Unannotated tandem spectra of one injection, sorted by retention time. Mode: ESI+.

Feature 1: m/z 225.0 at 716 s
92.6,144 | 93.9,229 | 120.9,205 | 141.0,151 | 164.8,999 | 165.9,191 | 181.1,513 | 196.7,305 | 207.4,134 | 208.2,136

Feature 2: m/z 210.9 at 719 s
70.0,277 | 86.0,365 | 127.1,129 | 138.1,273 | 167.1,106 | 168.9,134 | 183.0,971 | 192.3,91 | 193.1,999 | 194.0,989

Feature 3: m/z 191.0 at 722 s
70.8,903 | 96.9,469 | 130.9,792 | 132.9,195 | 148.9,512 | 158.8,999 | 161.0,414 | 166.9,547 | 172.6,250 | 178.7,479

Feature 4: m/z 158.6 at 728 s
88.9,340 | 96.8,187 | 106.7,573 | 117.1,125 | 124.2,139 | 124.8,999 | 128.7,481 | 131.0,360 | 146.7,397 | 152.3,138

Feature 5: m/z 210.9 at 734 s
70.0,365 | 85.9,427 | 126.9,163 | 154.9,150 | 175.1,172 | 182.3,102 | 183.1,940 | 192.0,139 | 192.9,875 | 194.0,999

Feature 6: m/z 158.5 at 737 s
88.8,407 | 96.8,164 | 106.8,752 | 114.7,330 | 124.7,999 | 128.9,711 | 130.0,277 | 130.8,189 | 140.8,225 | 146.5,765

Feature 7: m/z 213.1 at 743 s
151.1,33 | 158.0,39 | 168.1,48 | 182.9,23 | 184.4,40 | 185.2,621 | 186.1,83 | 194.0,37 | 195.1,102 | 213.2,999

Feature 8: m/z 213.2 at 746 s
144.2,23 | 157.4,31 | 158.0,37 | 168.1,64 | 183.2,26 | 185.2,795 | 186.3,76 | 195.1,20 | 197.1,30 | 213.1,999

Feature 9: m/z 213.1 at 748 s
87.0,18 | 144.2,16 | 168.1,41 | 184.1,58 | 185.1,731 | 186.0,165 | 195.1,55 | 196.2,31 | 200.0,19 | 213.1,999

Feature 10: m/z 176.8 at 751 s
106.0,36 | 120.2,96 | 131.9,23 | 135.0,54 | 148.1,69 | 149.0,133 | 157.8,43 | 158.9,999 | 168.7,39 | 176.8,437

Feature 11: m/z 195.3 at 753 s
57.9,172 | 134.9,902 | 135.9,254 | 138.0,999 | 139.1,112 | 162.2,95 | 165.9,92 | 167.0,196 | 177.5,169 | 195.1,320

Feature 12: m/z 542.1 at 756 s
326.5,571 | 426.4,560 | 457.0,824 | 468.1,686 | 468.7,999 | 478.5,564 | 499.3,696 | 515.0,734 | 532.0,512 | 539.3,537

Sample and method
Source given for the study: lichen-associated bacterial communities
Mass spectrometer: Ion trap LC/MS Thermo
Preparation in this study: Bacterial extracts analysed by LC-MS on a Thermo ion trap instrument in positive ionisation mode.
Sample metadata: method: positive mode, ion trap LC-MS
Data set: lichen-associated bacterial communities extracts positive mode
